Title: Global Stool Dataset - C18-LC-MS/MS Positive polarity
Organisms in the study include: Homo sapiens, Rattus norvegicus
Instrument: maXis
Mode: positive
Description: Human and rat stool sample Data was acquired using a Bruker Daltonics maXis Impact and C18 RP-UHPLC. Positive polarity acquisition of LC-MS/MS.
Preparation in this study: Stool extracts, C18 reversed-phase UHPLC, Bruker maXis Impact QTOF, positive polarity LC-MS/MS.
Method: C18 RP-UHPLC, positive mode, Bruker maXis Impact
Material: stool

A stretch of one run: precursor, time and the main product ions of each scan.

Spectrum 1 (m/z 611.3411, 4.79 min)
m/z 166.0850   9.5 | 180.1003   10.5 | 343.1631   44.6 | 344.1707   65.1 | 345.1789   100.0 | 346.1812   22.5 | 468.2467   9.8 | 469.2537   10.2 | 470.2629   73.4 | 471.2667   25.1 | 486.2587   62.2 | 487.2594   18.6 | 609.3255   22.4 | 611.3419   85.9

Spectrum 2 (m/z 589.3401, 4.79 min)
m/z 133.0868   45.0 | 137.0571   25.6 | 141.0541   27.4 | 155.0700   42.9 | 160.0686   23.1 | 166.0838   42.4 | 173.0776   20.3 | 177.1129   25.0 | 180.0987   100.0 | 243.1187   21.4 | 287.1414   21.0 | 305.1871   21.0 | 349.1496   21.4 | 416.1849   21.0

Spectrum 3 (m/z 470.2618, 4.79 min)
m/z 167.0679   39.6 | 168.0738   11.7 | 180.1003   22.8 | 182.0898   15.9 | 209.0786   20.3 | 275.2090   8.9 | 285.1571   9.1 | 301.1635   10.0 | 345.1791   100.0 | 346.1821   18.8 | 347.1689   68.8 | 348.1720   10.5 | 355.2626   23.1 | 470.2582   16.1

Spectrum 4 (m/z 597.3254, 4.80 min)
m/z 155.0705   5.6 | 166.0855   5.8 | 180.1006   14.1 | 274.0857   6.0 | 292.0945   100.0 | 293.0974   16.7 | 294.0915   12.5 | 345.1787   8.2 | 346.1828   4.5 | 470.1762   9.4 | 470.2608   16.1 | 471.1870   4.3 | 472.2410   12.7 | 597.3287   12.4

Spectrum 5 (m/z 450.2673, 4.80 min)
m/z 107.0876   14.2 | 124.0383   18.8 | 143.1199   27.0 | 146.0292   15.0 | 146.0913   100.0 | 150.0903   13.9 | 162.0897   16.6 | 170.0528   12.7 | 180.1007   42.4 | 265.0962   12.7 | 281.1436   15.6 | 295.1579   14.2 | 352.1683   12.8 | 448.1760   16.7

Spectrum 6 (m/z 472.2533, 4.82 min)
m/z 167.0676   3.7 | 168.0756   8.3 | 180.1002   6.4 | 181.1084   2.1 | 182.0900   6.1 | 287.1461   2.2 | 301.1647   7.3 | 302.1659   2.3 | 303.1776   3.1 | 329.1577   3.8 | 345.1782   4.1 | 347.1696   100.0 | 348.1726   20.8 | 472.2522   13.2

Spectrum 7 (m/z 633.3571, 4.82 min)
m/z 133.0838   12.8 | 166.0863   11.1 | 180.0998   13.9 | 254.1166   11.2 | 343.1627   100.0 | 344.1679   36.9 | 349.1798   10.4 | 437.2307   11.5 | 467.2352   12.8 | 481.2621   10.8 | 630.3264   23.1 | 630.8273   24.4 | 631.2831   11.6 | 631.3329   18.3

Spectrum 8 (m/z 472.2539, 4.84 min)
m/z 156.0774   7.7 | 159.0915   7.2 | 168.1018   7.9 | 170.0934   9.2 | 180.1003   26.3 | 182.0889   52.3 | 301.1635   17.6 | 303.1737   7.7 | 329.1595   9.3 | 345.1772   10.5 | 347.1686   100.0 | 348.1714   26.1 | 470.2635   7.4 | 472.2517   18.7

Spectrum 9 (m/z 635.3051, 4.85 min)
m/z 120.0818   6.7 | 155.0704   6.6 | 180.0995   11.9 | 343.1630   100.0 | 344.1662   32.8 | 345.1688   6.4 | 400.1195   6.3 | 466.2339   7.9 | 467.2413   8.6 | 510.2239   8.6 | 632.8317   6.2 | 633.3347   43.5 | 633.4297   5.9 | 635.3079   17.8

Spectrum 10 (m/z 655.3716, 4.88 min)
m/z 155.0687   28.7 | 180.0999   77.9 | 181.1055   24.5 | 200.1389   38.7 | 201.1233   26.2 | 228.1322   33.9 | 291.1654   25.1 | 303.1668   41.2 | 305.1814   26.0 | 327.1993   40.4 | 437.2368   35.6 | 652.3429   60.2 | 652.8467   100.0 | 653.3439   31.5

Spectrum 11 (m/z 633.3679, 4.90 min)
m/z 133.0833   7.1 | 155.0693   3.3 | 168.1017   2.9 | 175.0965   2.7 | 177.1100   2.7 | 180.0984   5.4 | 330.1508   2.0 | 343.1634   100.0 | 344.1666   21.4 | 466.2315   2.4 | 467.2402   4.8 | 510.2186   4.0 | 511.2271   3.3 | 512.2286   3.2

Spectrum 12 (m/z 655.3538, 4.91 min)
m/z 133.0864   20.2 | 180.1023   37.1 | 217.1016   11.9 | 261.1292   15.7 | 305.1845   17.2 | 349.1783   12.6 | 437.2335   19.0 | 481.2527   19.9 | 550.3021   12.3 | 652.2775   11.6 | 652.3447   27.7 | 652.8461   18.8 | 653.3389   21.3 | 655.3520   100.0

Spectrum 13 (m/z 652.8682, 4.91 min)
m/z 133.0840   89.6 | 137.0583   41.1 | 168.0997   38.2 | 177.1123   85.7 | 178.1115   38.9 | 180.1006   100.0 | 261.1251   85.0 | 305.1538   42.3 | 305.1852   37.5 | 327.1977   39.4 | 349.1812   42.7 | 437.2263   74.3 | 569.3181   37.0 | 638.1961   38.2

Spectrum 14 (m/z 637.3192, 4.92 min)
m/z 343.1628   43.2 | 344.1715   100.0 | 345.1730   21.3 | 346.1751   2.8 | 468.2449   2.6 | 469.2534   16.6 | 470.2572   6.1 | 512.2347   12.8 | 513.2364   4.4 | 637.3200   39.3

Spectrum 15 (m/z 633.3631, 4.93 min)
m/z 343.1622   31.4 | 344.1708   100.0 | 345.1722   2.3 | 468.2450   2.3 | 469.2534   14.7 | 512.2341   11.3

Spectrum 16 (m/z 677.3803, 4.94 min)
m/z 133.0834   63.9 | 155.0681   56.7 | 168.0967   23.4 | 177.1125   25.1 | 180.1002   49.9 | 331.1739   25.5 | 349.1819   37.1 | 350.1323   25.1 | 393.2089   36.3 | 437.2303   27.3 | 481.2595   31.0 | 674.3450   100.0 | 674.8568   77.1 | 675.3505   30.6

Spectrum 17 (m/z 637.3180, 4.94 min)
m/z 271.1401   2.8 | 343.1612   40.6 | 344.1697   100.0 | 345.1723   21.4 | 346.1733   2.9 | 469.2504   14.2 | 470.2539   5.1 | 512.2333   11.1 | 513.2362   3.7 | 637.3155   30.9

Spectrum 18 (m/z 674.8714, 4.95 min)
m/z 133.0842   60.2 | 155.0690   34.2 | 175.0918   33.0 | 180.0976   100.0 | 199.0935   21.0 | 221.1338   20.6 | 287.1450   31.3 | 303.1418   23.9 | 349.1791   23.7 | 393.2033   29.6 | 437.2284   54.0 | 481.2592   22.8 | 525.2817   31.5 | 673.2978   23.0

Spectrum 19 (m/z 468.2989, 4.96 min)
m/z 110.0696   33.0 | 137.0566   10.0 | 156.0739   60.6 | 180.0975   45.8 | 269.1236   10.9 | 285.1546   10.8 | 343.1597   21.4 | 344.1669   100.0 | 345.1694   31.9 | 346.1777   9.8 | 448.2099   9.7 | 466.2192   11.6 | 466.2829   9.9 | 468.2998   34.6

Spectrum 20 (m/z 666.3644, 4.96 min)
m/z 133.0828   57.0 | 168.0967   28.9 | 173.0752   29.8 | 177.1107   22.4 | 180.0978   100.0 | 217.0995   25.6 | 265.1298   25.1 | 271.1301   21.7 | 305.1526   37.7 | 349.1790   38.0 | 393.2015   36.7 | 437.2286   38.2 | 481.2535   49.3 | 525.2856   25.3

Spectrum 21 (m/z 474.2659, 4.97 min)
m/z 136.0853   15.7 | 168.1001   5.3 | 170.0909   6.0 | 180.0993   6.1 | 182.0903   100.0 | 183.0922   10.7 | 474.2664   13.4

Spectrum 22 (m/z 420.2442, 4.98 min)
m/z 107.0486   8.7 | 126.0905   6.4 | 130.0626   7.6 | 168.0997   13.2 | 174.1253   39.0 | 175.1282   6.5 | 188.0678   14.6 | 189.0711   7.9 | 216.1368   10.2 | 234.1455   100.0 | 235.1489   15.9 | 295.1102   8.6 | 295.1574   11.1 | 359.2262   7.2

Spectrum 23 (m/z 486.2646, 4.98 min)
m/z 164.0780   3.0 | 168.0629   2.9 | 178.0939   3.5 | 180.0988   2.9 | 182.0884   6.9 | 196.1044   13.8 | 343.1730   9.7 | 344.1741   2.1 | 345.1414   5.2 | 349.1357   2.6 | 361.1828   100.0 | 362.1858   22.3 | 363.1870   2.8 | 486.2661   24.1

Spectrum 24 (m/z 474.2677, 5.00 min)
m/z 136.0855   16.8 | 137.0890   2.2 | 164.0784   2.4 | 168.1000   5.6 | 170.0900   5.7 | 180.0988   7.1 | 182.0909   100.0 | 183.0935   15.1 | 346.1811   6.8 | 471.2623   5.1 | 474.2660   12.1

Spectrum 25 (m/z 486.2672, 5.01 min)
m/z 138.0899   7.2 | 180.1001   10.7 | 182.0843   10.1 | 196.1050   15.1 | 343.1732   8.3 | 345.1411   21.4 | 346.1429   7.9 | 349.1340   10.5 | 359.1933   100.0 | 360.1964   36.5 | 361.1839   83.4 | 362.1865   18.3 | 484.2796   26.9 | 486.2725   22.2

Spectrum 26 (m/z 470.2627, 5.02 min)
m/z 110.0705   7.5 | 126.0912   5.0 | 156.0757   12.3 | 166.0851   19.6 | 180.0995   10.6 | 182.0914   4.0 | 271.1440   4.1 | 285.1581   14.1 | 343.1626   5.8 | 344.1714   40.8 | 345.1785   100.0 | 346.1811   26.3 | 347.1850   4.3 | 470.2628   35.1

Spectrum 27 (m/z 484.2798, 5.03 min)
m/z 110.0712   22.7 | 156.0746   24.1 | 168.0656   6.5 | 175.1116   7.6 | 178.0945   20.4 | 180.1017   30.8 | 184.1036   9.0 | 194.1137   7.1 | 196.1068   51.3 | 345.1385   14.8 | 359.1940   100.0 | 360.1984   21.7 | 361.1882   19.6 | 438.2931   10.6

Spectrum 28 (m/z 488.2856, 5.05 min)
m/z 110.0707   6.0 | 168.1007   2.8 | 178.0963   26.7 | 179.0991   2.6 | 180.1007   3.8 | 184.1065   5.4 | 196.1073   100.0 | 197.1093   10.5 | 488.2847   16.7

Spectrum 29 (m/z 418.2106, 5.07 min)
m/z 107.0484   5.9 | 130.0645   5.6 | 146.0577   5.7 | 180.1037   6.3 | 188.0687   11.9 | 207.1211   5.3 | 235.1241   11.3 | 249.1374   5.2 | 253.1357   7.3 | 293.1251   5.9 | 293.1794   5.3 | 294.1348   100.0 | 295.1368   22.2 | 418.2091   8.0

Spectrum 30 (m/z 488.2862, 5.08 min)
m/z 110.0711   8.3 | 168.1012   2.6 | 178.0964   29.3 | 179.0996   3.1 | 180.1009   6.8 | 184.1063   6.7 | 196.1073   100.0 | 197.1092   13.5 | 488.2850   20.7

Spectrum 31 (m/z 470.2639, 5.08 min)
m/z 126.0911   4.4 | 166.0854   10.6 | 180.1003   5.4 | 272.1504   3.0 | 285.1591   4.2 | 303.1692   2.9 | 344.1712   6.7 | 345.1802   100.0 | 346.1830   21.7 | 347.1841   3.2 | 470.2644   60.4

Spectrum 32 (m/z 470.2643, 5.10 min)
m/z 126.0906   5.9 | 166.0854   11.8 | 178.0854   2.5 | 180.1007   7.0 | 194.0798   2.8 | 272.1492   2.8 | 285.1585   4.1 | 303.1680   2.5 | 344.1708   7.5 | 345.1801   100.0 | 346.1833   21.7 | 347.1838   4.0 | 470.2637   50.8

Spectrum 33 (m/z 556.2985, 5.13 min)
m/z 155.0679   10.3 | 168.0994   12.7 | 180.1014   31.0 | 185.1623   8.1 | 235.1066   8.0 | 245.1046   6.8 | 262.1135   6.1 | 263.1060   6.6 | 265.1234   9.9 | 331.1646   18.1 | 386.2087   7.0 | 456.2448   6.5 | 456.2508   7.3 | 556.2999   100.0

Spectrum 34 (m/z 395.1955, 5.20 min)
m/z 178.0859   84.6 | 180.1000   15.5 | 190.0846   24.9 | 206.1131   15.9 | 210.1097   33.6 | 222.1143   14.8 | 266.1055   14.5 | 268.1166   15.3 | 270.1328   22.1 | 272.1243   21.9 | 295.1400   53.4 | 351.1665   14.6 | 393.2245   15.8 | 395.1917   100.0

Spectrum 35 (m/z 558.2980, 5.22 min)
m/z 120.0800   3.9 | 126.0880   4.5 | 137.0951   3.4 | 154.0647   4.7 | 166.0841   4.5 | 168.1021   5.5 | 180.1010   9.2 | 221.1387   4.4 | 254.1195   100.0 | 255.1218   14.0 | 256.1184   4.9 | 265.1213   3.7 | 556.2983   32.6 | 558.3036   5.5

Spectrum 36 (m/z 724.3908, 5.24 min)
m/z 155.0678   3.0 | 180.1016   3.6 | 307.1285   4.1 | 309.1409   2.6 | 345.1793   3.6 | 473.2170   2.7 | 474.2232   37.2 | 475.2239   10.3 | 476.2243   3.8 | 599.3070   71.6 | 600.3097   29.2 | 601.3115   8.1 | 704.3076   2.4 | 724.3918   100.0

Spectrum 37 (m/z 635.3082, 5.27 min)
m/z 343.1284   30.4 | 344.1307   6.8 | 344.1687   2.9 | 359.1248   2.5 | 492.2110   2.7 | 510.2238   100.0 | 511.2263   31.9 | 512.2281   6.8 | 635.3077   33.1

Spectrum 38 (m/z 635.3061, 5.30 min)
m/z 180.1011   31.8 | 293.1869   5.5 | 343.1269   29.2 | 344.1285   16.0 | 344.1727   25.1 | 410.2057   6.0 | 468.2483   6.1 | 469.2578   6.0 | 509.2111   7.0 | 510.2208   100.0 | 511.2279   32.7 | 512.2374   13.5 | 513.2185   5.2 | 635.3055   31.5

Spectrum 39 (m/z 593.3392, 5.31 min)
m/z 126.0905   4.9 | 166.0849   8.9 | 180.1007   5.2 | 271.1421   5.6 | 285.1580   6.5 | 343.1656   83.3 | 344.1742   94.9 | 345.1795   82.2 | 346.1807   18.4 | 468.2474   43.9 | 469.2543   51.8 | 470.2663   100.0 | 471.2663   43.0 | 593.3325   45.9

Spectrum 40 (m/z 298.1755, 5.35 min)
m/z 126.0905   45.7 | 152.0680   26.1 | 166.0845   72.0 | 178.0850   24.1 | 180.1005   34.9 | 211.1208   36.0 | 212.1275   31.5 | 213.1362   38.3 | 225.1373   34.3 | 226.1424   21.9 | 271.1411   26.4 | 272.1486   27.1 | 285.1574   100.0 | 286.1617   23.1

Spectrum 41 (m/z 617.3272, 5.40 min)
m/z 126.0870   18.7 | 148.0725   20.9 | 158.0913   24.0 | 168.1019   17.1 | 180.1001   33.3 | 190.0827   27.2 | 202.0823   56.1 | 315.1628   52.8 | 327.1659   47.9 | 470.2575   16.7 | 492.2404   68.6 | 493.2480   29.3 | 615.3250   17.1 | 617.3283   100.0

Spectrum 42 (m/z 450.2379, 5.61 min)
m/z 110.0718   7.6 | 126.0903   3.2 | 156.0759   7.9 | 180.1010   4.5 | 250.1081   4.3 | 251.1158   4.5 | 265.1310   3.4 | 266.1386   2.2 | 310.1300   10.0 | 325.1540   100.0 | 326.1566   27.8 | 327.1599   3.2 | 406.3026   4.1 | 450.2349   7.4

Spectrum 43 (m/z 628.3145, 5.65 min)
m/z 133.0643   24.1 | 168.0994   30.4 | 180.1003   76.9 | 181.1070   24.8 | 265.1080   51.8 | 283.1205   27.7 | 299.2353   26.7 | 303.1688   100.0 | 344.1718   28.8 | 345.1766   30.0 | 468.2447   33.2 | 593.3315   36.2 | 594.3348   25.1 | 609.2579   25.8

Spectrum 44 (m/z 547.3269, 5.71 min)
m/z 180.1015   6.8 | 271.1411   9.1 | 272.1498   34.1 | 273.1546   6.5 | 297.1586   30.1 | 298.1662   100.0 | 299.1696   19.3 | 420.2290   6.4 | 421.2300   4.0 | 422.2424   60.7 | 423.2451   28.0 | 424.2506   7.4 | 545.3093   5.8 | 547.3270   52.4

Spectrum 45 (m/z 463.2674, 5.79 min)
m/z 119.0820   19.3 | 125.0296   19.3 | 126.0652   21.9 | 126.0911   27.9 | 135.0811   23.3 | 157.0617   23.9 | 180.0997   100.0 | 189.0938   24.5 | 222.1123   19.5 | 225.1591   21.7 | 252.0989   19.3 | 269.1166   31.6 | 327.1864   30.9 | 338.1216   34.2

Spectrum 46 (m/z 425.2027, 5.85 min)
m/z 126.0929   14.3 | 136.0737   39.4 | 148.0711   24.7 | 180.1008   27.1 | 181.1012   18.9 | 231.1393   15.2 | 282.1073   15.8 | 285.1589   20.8 | 292.1648   16.7 | 299.1724   22.7 | 300.1817   100.0 | 301.1837   41.8 | 380.2202   23.2 | 410.3049   18.8

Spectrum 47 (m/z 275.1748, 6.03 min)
m/z 110.0583   41.9 | 126.0923   39.0 | 136.1107   33.2 | 164.0675   66.7 | 197.1050   31.2 | 198.1135   61.7 | 211.1243   37.8 | 225.1357   95.5 | 226.1452   100.0 | 227.1527   86.7 | 239.1533   47.3 | 240.1582   47.3 | 241.1687   87.9 | 271.1442   32.8

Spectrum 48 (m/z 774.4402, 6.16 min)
m/z 155.0706   5.1 | 180.1006   19.3 | 286.1399   4.1 | 296.1235   4.8 | 345.1770   7.8 | 357.1787   82.5 | 358.1823   22.7 | 470.2610   10.0 | 482.2628   22.4 | 483.2650   6.8 | 649.3569   80.2 | 650.3606   26.4 | 651.3616   6.8 | 774.4411   100.0

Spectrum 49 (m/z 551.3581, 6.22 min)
m/z 168.0994   9.7 | 180.1001   14.8 | 221.0797   9.2 | 299.1742   48.0 | 300.1813   100.0 | 301.1884   46.7 | 302.1920   14.2 | 424.2580   15.0 | 425.2647   28.0 | 426.2731   67.7 | 427.2732   20.1 | 548.3708   7.2 | 549.3432   43.1 | 551.3546   42.3

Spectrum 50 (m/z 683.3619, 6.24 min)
m/z 178.0844   7.1 | 180.0996   17.9 | 194.1167   38.9 | 204.1022   21.9 | 205.1032   7.1 | 220.0988   8.8 | 250.1052   7.1 | 266.1009   100.0 | 267.1032   12.8 | 268.1117   11.8 | 293.1826   10.2 | 303.1688   46.1 | 319.2005   19.3 | 391.1859   12.9

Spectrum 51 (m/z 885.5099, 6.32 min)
m/z 155.0681   17.6 | 180.0991   9.0 | 343.1625   34.8 | 466.2346   9.2 | 468.2455   34.4 | 469.2483   11.8 | 591.3139   8.5 | 592.3193   7.7 | 593.3279   25.9 | 594.3323   7.7 | 760.4284   32.7 | 761.4257   11.8 | 883.4945   23.6 | 885.5086   100.0

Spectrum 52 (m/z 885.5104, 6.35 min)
m/z 155.0681   8.8 | 180.1008   11.0 | 343.1624   20.1 | 456.2436   7.4 | 468.2466   42.0 | 469.2530   13.3 | 581.3288   9.5 | 593.3303   50.9 | 594.3304   18.4 | 595.3411   7.0 | 760.4243   31.4 | 761.4354   16.1 | 883.4995   8.1 | 885.5085   100.0

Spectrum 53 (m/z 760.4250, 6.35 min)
m/z 180.1016   3.7 | 343.1647   100.0 | 344.1681   25.0 | 345.1691   4.6 | 456.2503   5.0 | 468.2480   33.1 | 469.2502   11.8 | 470.2576   3.2 | 635.3446   2.0 | 760.4262   29.4

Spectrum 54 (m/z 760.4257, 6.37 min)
m/z 155.0680   2.5 | 180.1010   3.4 | 343.1640   100.0 | 344.1668   21.9 | 345.1699   4.6 | 456.2498   3.5 | 468.2480   29.5 | 469.2501   7.1 | 470.2578   3.9 | 760.4244   23.5

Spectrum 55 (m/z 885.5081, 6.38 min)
m/z 180.1001   12.0 | 343.1626   49.7 | 344.1681   11.1 | 456.2431   8.7 | 468.2470   56.0 | 469.2497   21.9 | 591.3191   12.9 | 593.3298   43.1 | 594.3365   18.2 | 595.3410   8.5 | 760.4304   42.4 | 761.4264   18.7 | 883.4908   11.5 | 885.5092   100.0

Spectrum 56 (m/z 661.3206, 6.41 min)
m/z 126.0868   34.7 | 180.0994   87.2 | 202.0824   62.6 | 213.1114   25.7 | 299.1313   23.0 | 303.1728   23.7 | 316.1672   26.8 | 327.1692   26.8 | 344.1740   29.0 | 357.1400   100.0 | 358.1457   31.8 | 359.1570   23.7 | 502.2465   30.8 | 661.3297   60.4

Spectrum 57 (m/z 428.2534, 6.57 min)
m/z 122.0913   7.1 | 124.0745   12.3 | 136.1107   100.0 | 137.1138   14.7 | 150.0569   9.4 | 168.1023   9.4 | 180.0988   9.2 | 245.1650   6.5 | 259.1778   35.2 | 260.1866   8.8 | 271.1549   6.0 | 301.1469   5.8 | 303.1675   24.2 | 408.2694   6.2

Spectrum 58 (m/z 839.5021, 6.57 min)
m/z 155.0704   56.1 | 173.0817   18.6 | 180.0996   55.4 | 297.1602   23.7 | 298.1646   20.3 | 323.1801   23.8 | 422.2422   56.2 | 423.2512   28.7 | 533.2811   20.3 | 545.3112   25.0 | 547.3232   100.0 | 548.3258   35.0 | 837.4764   26.0 | 839.4973   53.9

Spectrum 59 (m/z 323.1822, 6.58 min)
m/z 105.0752   6.0 | 126.0894   4.7 | 134.0437   4.7 | 145.0992   4.7 | 146.1095   7.2 | 153.0964   4.9 | 180.0989   13.3 | 188.0411   4.9 | 193.0801   8.1 | 196.9942   4.9 | 219.1150   5.0 | 253.0935   4.9 | 275.1495   4.7 | 323.1815   100.0

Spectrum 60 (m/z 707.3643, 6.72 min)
m/z 177.0567   14.2 | 180.1000   32.4 | 290.0996   30.2 | 292.1114   16.8 | 345.1862   12.8 | 417.2012   16.0 | 457.1906   15.6 | 470.2605   48.7 | 564.2674   17.1 | 582.2776   47.3 | 583.2743   13.2 | 595.3443   49.1 | 596.3564   19.3 | 707.3683   100.0

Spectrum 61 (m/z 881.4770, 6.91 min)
m/z 155.0698   32.0 | 180.1007   14.2 | 191.0914   11.0 | 464.2158   100.0 | 465.2226   41.2 | 466.2259   12.7 | 468.2348   12.3 | 589.2987   63.6 | 590.2990   32.0 | 593.3459   11.1 | 756.3943   15.2 | 757.3875   10.4 | 879.4476   11.5 | 881.4783   19.2

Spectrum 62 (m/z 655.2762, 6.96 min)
m/z 108.0835   1.3 | 126.0880   1.3 | 168.1019   1.9 | 180.0987   3.5 | 181.1043   1.6 | 236.1263   1.7 | 299.1328   1.5 | 361.2165   1.2 | 451.2073   1.2 | 596.2601   5.1 | 597.2537   1.7 | 598.2606   1.3 | 653.2683   1.2 | 655.2737   100.0

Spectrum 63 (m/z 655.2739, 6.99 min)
m/z 168.0989   7.8 | 180.1015   14.9 | 181.0782   6.4 | 199.0965   7.3 | 222.1057   7.8 | 223.1616   6.5 | 277.1213   9.2 | 305.1556   7.1 | 379.1104   6.5 | 419.2365   6.4 | 424.1470   6.5 | 582.2538   7.2 | 639.3018   7.3 | 655.2728   100.0

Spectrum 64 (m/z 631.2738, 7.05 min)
m/z 166.0828   29.9 | 180.1000   44.3 | 210.1076   22.5 | 279.1122   25.1 | 285.1562   95.9 | 286.1654   23.4 | 297.1202   47.7 | 311.1357   32.0 | 335.1588   24.3 | 345.1434   49.1 | 418.2137   22.2 | 444.1936   47.0 | 462.1992   100.0 | 463.2034   41.3

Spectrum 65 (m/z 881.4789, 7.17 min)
m/z 141.0534   5.0 | 155.0677   7.4 | 180.1005   11.2 | 194.1164   4.9 | 257.1602   7.1 | 293.1907   4.9 | 464.2166   100.0 | 465.2193   26.2 | 466.2324   6.2 | 589.3019   62.1 | 590.3068   19.4 | 591.2964   5.9 | 756.4017   7.1 | 881.4788   26.3

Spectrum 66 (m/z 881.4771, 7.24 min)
m/z 153.1139   16.4 | 155.0685   47.8 | 166.0848   16.6 | 173.0790   16.7 | 174.0832   21.1 | 180.1004   27.2 | 464.2180   100.0 | 465.2194   23.4 | 468.2460   18.3 | 589.3027   34.8 | 590.3071   16.6 | 591.3088   16.6 | 593.3395   22.5 | 881.4714   24.2

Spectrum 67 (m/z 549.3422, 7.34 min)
m/z 132.0795   3.8 | 133.0869   3.3 | 134.0956   19.0 | 150.0921   3.1 | 180.1013   100.0 | 181.1043   15.8 | 245.1622   2.7 | 255.1488   3.6 | 257.1634   46.4 | 258.1671   7.6 | 299.1728   3.0 | 305.1867   4.2 | 424.2563   2.8 | 547.3545   2.9

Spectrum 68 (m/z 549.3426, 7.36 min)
m/z 124.0755   2.9 | 126.0923   3.1 | 132.0782   5.4 | 133.0881   2.4 | 134.0958   23.0 | 180.1014   100.0 | 181.1062   13.4 | 257.1637   41.1 | 258.1674   8.9 | 295.1470   3.2 | 299.1771   5.9 | 300.1794   5.3 | 306.1879   2.8 | 547.3566   3.9

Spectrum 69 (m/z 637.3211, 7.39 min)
m/z 129.9584   5.1 | 180.1024   41.5 | 227.1078   9.5 | 273.1790   5.8 | 305.1949   6.6 | 315.1681   5.1 | 327.1220   5.9 | 329.0546   5.4 | 345.1441   100.0 | 346.1504   16.8 | 412.4196   5.3 | 620.3275   5.1 | 635.3964   5.7 | 635.4158   7.0

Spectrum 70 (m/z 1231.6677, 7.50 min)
m/z 155.0693   6.5 | 331.1338   6.0 | 349.1409   9.2 | 367.1536   9.0 | 385.1434   4.7 | 456.2130   15.6 | 457.2199   4.8 | 510.2272   39.3 | 511.2328   16.4 | 633.2980   4.1 | 635.3099   100.0 | 636.3123   35.8 | 637.3188   12.3 | 1231.6635   50.1

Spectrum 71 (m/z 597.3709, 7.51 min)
m/z 120.0804   2.4 | 126.0912   8.4 | 138.0907   4.2 | 180.1056   100.0 | 181.1051   52.6 | 182.1062   4.0 | 303.1693   2.7 | 305.1865   26.8 | 306.1884   5.5

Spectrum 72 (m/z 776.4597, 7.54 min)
m/z 126.0902   2.8 | 180.1012   100.0 | 181.1039   13.2 | 303.1687   5.2 | 305.1863   10.7 | 306.1918   3.4 | 359.1953   18.1 | 360.2004   5.4 | 484.2807   74.5 | 485.2841   25.4 | 486.2833   4.2

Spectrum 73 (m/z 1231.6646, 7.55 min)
m/z 155.0691   46.6 | 173.0815   15.3 | 205.1027   11.6 | 213.1089   14.5 | 305.1874   9.4 | 349.1432   11.9 | 367.1533   12.1 | 456.2117   21.4 | 457.2197   9.5 | 510.2279   52.1 | 511.2303   18.7 | 635.3088   100.0 | 636.3174   40.2 | 1231.6666   72.6

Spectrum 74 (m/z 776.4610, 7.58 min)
m/z 155.0682   3.8 | 180.1015   100.0 | 181.1047   12.7 | 303.1711   4.6 | 305.1860   11.7 | 306.1914   2.5 | 359.1969   19.6 | 360.1985   4.6 | 484.2803   70.3 | 485.2841   23.0 | 486.2906   5.2

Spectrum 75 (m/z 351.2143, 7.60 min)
m/z 93.0696   13.1 | 105.0734   10.7 | 109.0996   13.6 | 115.0598   12.5 | 123.0778   12.5 | 145.0971   16.2 | 159.1142   15.9 | 179.1444   52.5 | 180.1378   12.5 | 189.1593   13.0 | 273.2099   10.4 | 307.1736   10.7 | 349.1971   12.9 | 351.2126   100.0

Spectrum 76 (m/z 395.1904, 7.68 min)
m/z 99.0450   16.1 | 109.0281   13.2 | 155.0695   44.5 | 156.0746   11.5 | 195.1152   15.5 | 203.0498   12.8 | 210.1249   16.2 | 239.1835   11.6 | 253.1399   42.2 | 267.1402   14.6 | 267.1656   16.2 | 270.1378   13.3 | 294.2104   12.5 | 393.2608   100.0

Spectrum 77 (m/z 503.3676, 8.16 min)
m/z 107.0859   15.4 | 151.1091   17.8 | 168.0940   15.6 | 171.1182   20.6 | 187.1427   14.4 | 189.1661   14.0 | 211.1446   13.0 | 215.1401   14.0 | 233.1277   13.6 | 349.2644   13.6 | 381.1844   13.0 | 487.3723   15.4 | 501.3496   31.1 | 503.3694   100.0

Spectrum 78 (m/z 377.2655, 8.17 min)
m/z 93.0733   22.0 | 135.1146   26.2 | 145.1038   22.3 | 157.0984   23.1 | 159.1153   31.8 | 175.1418   29.1 | 187.1472   30.2 | 201.1621   28.6 | 215.1806   20.7 | 269.1425   27.0 | 271.2075   23.6 | 342.2448   21.3 | 375.2452   33.9 | 377.2634   100.0

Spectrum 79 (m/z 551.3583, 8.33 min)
m/z 124.0745   3.8 | 126.0906   2.2 | 135.0997   2.2 | 136.1114   57.5 | 137.1134   5.5 | 180.1009   100.0 | 181.1056   10.2 | 259.1791   40.4 | 260.1827   8.4 | 301.1862   6.2 | 303.1689   2.2 | 305.1842   4.6 | 426.2733   17.3 | 427.2775   5.5

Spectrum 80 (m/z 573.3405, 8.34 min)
m/z 146.0568   41.8 | 148.0749   33.1 | 202.0829   100.0 | 203.0853   22.8 | 230.1251   6.5 | 281.1618   15.0 | 283.1771   10.0 | 315.1650   93.9 | 316.1656   16.6 | 324.1740   7.8 | 327.1681   37.3 | 328.1662   8.5 | 571.2911   6.8 | 573.3393   35.5

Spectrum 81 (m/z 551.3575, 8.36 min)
m/z 124.0758   5.5 | 134.0940   5.9 | 136.1111   63.9 | 137.1146   9.1 | 138.0872   3.3 | 180.1006   100.0 | 181.1048   14.2 | 259.1794   34.0 | 260.1842   8.7 | 301.1906   6.8 | 305.1857   5.2 | 426.2736   16.1 | 427.2790   5.8 | 549.3244   3.8

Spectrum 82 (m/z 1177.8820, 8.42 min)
m/z 339.2674   9.1 | 340.2708   2.5 | 357.2809   100.0 | 358.2819   40.6 | 359.2842   5.0 | 375.2889   25.0 | 376.2920   6.3 | 393.2985   3.0 | 767.5801   3.1 | 785.5925   20.6 | 786.5951   7.6 | 787.5969   2.3

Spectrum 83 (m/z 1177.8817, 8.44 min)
m/z 339.2672   5.5 | 357.2787   100.0 | 358.2818   23.8 | 359.2831   2.9 | 375.2882   13.7 | 376.2916   4.2 | 785.5905   7.0 | 786.5925   3.8

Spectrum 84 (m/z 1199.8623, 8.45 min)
m/z 99.0423   8.1 | 155.0692   43.0 | 156.0764   13.0 | 173.0801   15.5 | 205.1088   16.9 | 213.1151   9.5 | 249.1280   6.4 | 413.2651   50.7 | 414.2659   16.3 | 415.2816   100.0 | 416.2823   18.0 | 417.2860   7.2 | 433.2900   10.7 | 807.5708   14.7

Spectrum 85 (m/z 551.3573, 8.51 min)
m/z 124.0746   2.7 | 126.0906   3.0 | 136.1113   28.6 | 137.1138   4.1 | 180.1010   100.0 | 181.1037   11.7 | 259.1794   21.8 | 260.1820   4.2 | 301.1875   3.0 | 305.1838   3.6 | 426.2741   5.5 | 427.2765   2.2

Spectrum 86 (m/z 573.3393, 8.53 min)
m/z 136.1116   4.4 | 146.0578   17.6 | 148.0713   23.2 | 202.0820   100.0 | 203.0863   13.8 | 269.1595   3.9 | 281.1583   4.7 | 283.1714   4.7 | 315.1660   71.9 | 316.1686   16.7 | 317.1722   4.3 | 327.1672   38.3 | 328.1670   6.3 | 573.3398   16.5

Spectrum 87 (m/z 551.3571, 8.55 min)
m/z 126.0913   3.7 | 136.1116   28.8 | 137.1122   2.6 | 180.1008   100.0 | 181.1043   7.9 | 259.1783   10.9 | 260.1826   3.3 | 261.1936   5.9 | 301.1887   2.0 | 305.1861   4.3 | 426.2732   4.3

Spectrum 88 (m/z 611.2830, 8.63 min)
m/z 143.0691   9.0 | 155.0702   9.3 | 196.1010   13.5 | 201.1588   9.3 | 215.0673   12.9 | 235.1353   9.1 | 259.2557   9.2 | 281.1428   10.0 | 299.2051   12.1 | 301.1534   17.3 | 391.1872   11.0 | 484.3744   10.2 | 609.3626   17.5 | 611.2795   100.0

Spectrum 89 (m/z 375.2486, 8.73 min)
m/z 119.0853   10.9 | 147.1142   12.0 | 149.1004   11.2 | 149.1322   11.3 | 194.1577   10.7 | 201.1699   11.1 | 315.2275   23.1 | 319.2485   9.9 | 323.2780   10.2 | 355.2500   12.6 | 357.2647   10.0 | 358.2870   10.2 | 358.2932   10.3 | 375.2449   100.0

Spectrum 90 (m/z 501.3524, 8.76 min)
m/z 147.1179   7.1 | 157.1007   9.2 | 164.1500   11.4 | 180.0952   6.4 | 228.1269   6.6 | 242.1110   6.4 | 251.2594   7.1 | 323.2516   7.3 | 335.2563   7.2 | 337.2691   10.6 | 455.2274   6.9 | 485.3606   10.4 | 499.3372   16.6 | 501.3546   100.0

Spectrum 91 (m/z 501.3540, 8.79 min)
m/z 151.1158   9.4 | 161.1387   6.5 | 172.0800   9.7 | 187.1550   6.7 | 217.1219   9.0 | 263.2046   7.9 | 317.2317   8.9 | 335.2480   7.5 | 351.2520   6.2 | 413.3039   7.2 | 465.3092   9.4 | 499.3395   8.6 | 499.3518   13.9 | 501.3563   100.0
